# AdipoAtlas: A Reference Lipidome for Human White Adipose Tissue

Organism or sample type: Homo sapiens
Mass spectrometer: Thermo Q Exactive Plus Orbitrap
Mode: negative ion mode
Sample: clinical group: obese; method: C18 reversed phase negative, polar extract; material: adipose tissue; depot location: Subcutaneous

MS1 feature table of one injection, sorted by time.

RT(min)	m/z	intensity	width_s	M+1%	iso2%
8.44	284.925	4.4e4	30	-	-
8.45	650.868	9.5e4	13	16	-
8.45	718.856	4.1e4	25	-	-
8.45	520.910	1.9e5	107	10	-
8.45	588.898	1.0e5	27	-	-
8.45	530.867	6.7e4	113	-	-
8.45	356.925	5.3e4	31	-	-
8.45	402.885	5.3e4	14	-	-
8.45	536.884	5.0e4	108	-	-
8.45	279.244	4.0e4	9	-	-
8.52	158.975	1.0e6	2	-	-
8.53	749.128	4.5e4	17	-	-
8.55	329.249	3.1e5	8	23	-
8.56	409.191	1.2e5	10	-	-
8.57	347.220	7.6e4	11	21	-
8.57	415.208	5.3e4	10	25	-
8.58	545.166	1.0e5	11	-	-
8.58	379.158	4.7e4	10	-	-
8.58	391.262	3.8e4	7	-	-
8.58	477.178	1.1e5	11	26	-
8.58	413.212	8.2e4	13	-	-
8.58	393.213	6.1e4	11	-	-
8.59	568.362	7.8e5	16	32	6
8.59	613.153	1.1e5	13	27	-
8.60	134.865	1.0e6	12	-	-
8.60	349.242	1.8e5	9	22	-
8.60	408.161	1.3e5	15	17	-
8.60	636.350	1.1e5	15	36	-
8.60	461.201	8.0e4	13	28	-
8.60	441.207	6.2e4	14	-	-
8.60	704.337	5.9e4	16	29	-
8.60	597.176	4.6e4	15	-	-
8.60	607.136	4.2e4	13	-	-
8.61	158.975	1.2e6	7	-	-
8.61	675.124	3.8e4	16	-	-
8.62	279.233	8.2e5	9	18	-
8.65	681.140	5.7e4	14	-	-
8.68	158.975	1.0e6	7	-	-
8.69	480.310	7.3e4	11	-	-
8.70	419.180	9.2e4	11	32	-
8.71	737.427	5.2e4	7	40	-
8.71	504.442	4.7e4	10	-	-
8.72	134.865	1.0e6	9	-	-
8.73	739.443	9.3e4	8	44	-
8.79	396.218	7.8e5	9	24	3
8.79	173.926	7.5e4	77	-	-
8.81	154.919	5.5e4	340	-	-
8.83	168.836	4.2e4	30	-	-
8.85	391.262	4.0e4	7	-	-
8.92	134.865	1.1e6	20	-	-
8.94	356.924	6.4e4	77	-	-
8.95	166.924	1.0e5	436	-	-
8.96	312.875	5.2e4	178	-	-
8.97	170.833	5.9e4	38	-	-
8.98	395.908	5.4e4	76	-	-
9.04	401.925	4.5e4	77	-	-
9.06	300.902	1.5e5	82	-	-
9.07	506.861	4.0e4	68	-	-
9.10	516.442	1.0e5	9	34	-
9.10	402.885	5.2e4	76	-	-
9.11	474.380	1.5e5	8	28	-
9.11	228.903	4.8e4	83	-	-
9.11	464.351	3.9e4	8	-	-
9.12	364.938	5.0e4	76	-	-
9.12	296.951	4.3e4	76	-	-
9.14	244.888	6.0e4	202	-	-
9.14	419.180	5.5e4	9	28	-
9.15	329.249	1.4e5	10	27	-
9.15	462.880	7.8e4	77	-	-
9.17	299.259	5.0e4	10	33	-
9.22	305.249	6.7e4	12	-	-
9.23	539.102	7.6e4	7	27	-
9.26	509.190	7.0e4	9	33	-
9.26	400.909	6.8e4	81	-	-
9.26	541.099	4.6e4	8	-	-
9.28	134.865	1.1e6	9	-	-
9.28	313.238	4.0e4	11	-	-
9.28	404.882	3.8e4	18	-	-
9.29	232.915	1.6e5	394	-	-
9.29	426.343	3.8e4	3	-	-
9.31	418.337	6.1e4	9	-	-
9.31	481.332	3.8e4	21	-	-
9.32	428.365	2.7e5	9	-	-
9.32	227.967	6.9e4	80	19	-
9.33	372.901	1.6e5	78	8	-
9.33	308.916	1.1e5	82	-	-
9.33	443.349	8.2e4	9	29	-
9.33	302.899	5.3e4	80	-	-
9.33	426.343	4.9e4	6	-	-
9.34	452.923	3.8e5	78	-	-
9.34	566.903	5.3e4	62	-	-
9.35	134.865	1.1e6	5	-	-
9.35	470.366	8.6e4	10	-	-
9.35	492.899	7.4e4	75	-	-
9.35	158.975	9.0e5	3	-	-
9.35	542.328	4.0e4	8	-	-
9.37	134.865	1.2e6	11	-	-
9.38	310.931	7.9e5	37	-	-
9.38	588.837	4.8e4	75	-	-
9.39	328.904	5.9e4	79	-	-
9.39	666.842	4.2e4	64	-	-
9.41	430.928	8.8e4	77	-	-
9.41	508.876	1.9e5	74	-	-
9.41	650.868	1.3e5	73	-	-
9.41	644.851	1.0e5	66	-	-
9.41	424.912	8.7e4	75	-	-
9.41	530.867	7.7e4	76	-	-
9.41	560.886	6.1e4	71	-	-
9.41	552.367	4.6e4	18	-	-
9.41	786.843	4.0e4	34	-	-
9.42	341.306	2.6e5	10	23	-
9.42	520.910	2.3e5	77	-	-
9.42	405.268	1.4e5	9	19	-
9.42	718.856	7.7e4	52	-	-
9.42	536.884	6.6e4	77	-	-
9.42	438.874	5.1e4	74	-	-
9.43	288.937	1.2e5	77	-	-
9.43	712.839	6.5e4	40	-	-
9.43	520.850	6.4e4	77	-	-
9.43	409.294	4.1e4	9	-	-
9.45	295.954	4.5e4	32	-	-
9.47	352.912	6.8e4	75	-	-
9.47	598.855	6.7e4	75	-	-
9.47	604.872	4.2e4	75	-	-
9.47	371.901	3.8e4	40	-	-
9.48	374.906	1.7e5	80	-	-
9.48	504.864	1.3e5	75	-	-
9.48	640.839	5.5e4	63	-	-
9.49	464.315	6.8e4	11	-	-
9.49	311.934	5.4e4	79	-	-
9.49	463.896	3.8e4	73	-	-
9.50	468.897	7.7e4	80	-	-
9.51	134.865	1.1e6	21	-	-
9.51	362.941	3.0e5	77	-	-
9.51	576.864	1.5e5	74	-	-
9.51	578.869	6.6e4	76	-	-
9.53	446.906	4.9e5	78	-	-
9.53	304.914	2.5e5	80	-	-
9.53	588.898	1.4e5	75	-	-
9.53	436.877	1.4e5	76	-	-
9.53	259.934	6.0e4	79	-	-
9.53	284.925	5.2e4	76	-	-
9.53	444.891	4.6e4	74	-	-
9.53	498.847	4.5e4	28	-	-
9.54	310.931	8.1e5	39	-	-
9.54	226.966	4.5e5	86	-	-
9.54	294.953	2.6e5	79	-	-
9.54	440.889	2.2e5	76	10	-
9.54	368.890	2.0e5	78	-	-
9.54	510.881	9.8e4	77	-	-
9.54	363.942	4.4e4	58	-	-
9.54	582.881	2.4e5	74	-	-
9.54	240.929	9.6e4	81	-	-
9.54	197.963	6.2e4	82	-	-
9.54	515.897	4.4e4	75	-	-
9.56	572.852	8.4e4	73	-	-
9.56	317.951	6.6e4	118	-	-
9.56	656.885	6.1e4	52	-	-
9.57	370.887	7.4e4	77	-	-
9.59	378.918	9.2e5	80	-	-
9.59	298.887	4.5e4	76	-	-
9.60	514.893	4.0e5	76	-	-
9.60	306.919	3.1e5	81	-	-
9.60	451.343	2.8e5	9	28	5
9.60	333.938	8.2e4	78	-	-
9.60	225.897	5.8e4	37	-	-
9.61	216.937	6.5e4	79	-	-
9.62	296.890	6.8e4	79	-	-
9.62	243.953	5.1e4	35	-	-
9.63	243.947	6.5e4	213	-	-
9.63	566.834	3.8e4	71	-	-
9.65	430.860	4.4e4	72	-	-
9.66	102.957	3.6e5	210	-	-
9.66	164.927	3.0e5	610	-	-
9.66	238.932	2.9e5	203	-	-
9.66	234.912	5.6e4	83	-	-
9.66	169.833	4.6e4	35	-	-
9.66	239.949	4.5e4	35	-	-
9.66	447.909	4.5e4	77	-	-
9.68	379.922	6.2e4	80	-	-
9.69	442.894	1.5e5	77	-	-
9.69	228.963	7.7e4	80	-	-
9.69	396.891	6.7e4	76	-	-
9.69	498.916	5.8e4	76	-	-
9.70	265.951	4.7e4	77	-	-
9.73	305.249	6.5e4	10	-	-
9.73	376.904	6.1e4	80	-	-
9.74	148.950	7.1e4	79	-	-
9.76	215.868	6.1e4	73	-	-
9.76	217.865	4.3e4	33	-	-
9.81	256.955	7.5e4	73	-	-
9.81	372.312	5.4e4	6	-	-
9.82	673.250	3.9e4	10	36	-
9.83	134.865	1.1e6	4	-	-
9.83	407.317	7.0e5	9	26	4
9.83	475.304	2.1e5	10	27	-
9.83	543.292	1.9e5	10	27	-
9.83	679.266	7.2e4	10	29	-
9.83	533.263	4.7e4	10	-	-
9.85	331.264	2.0e5	9	21	-
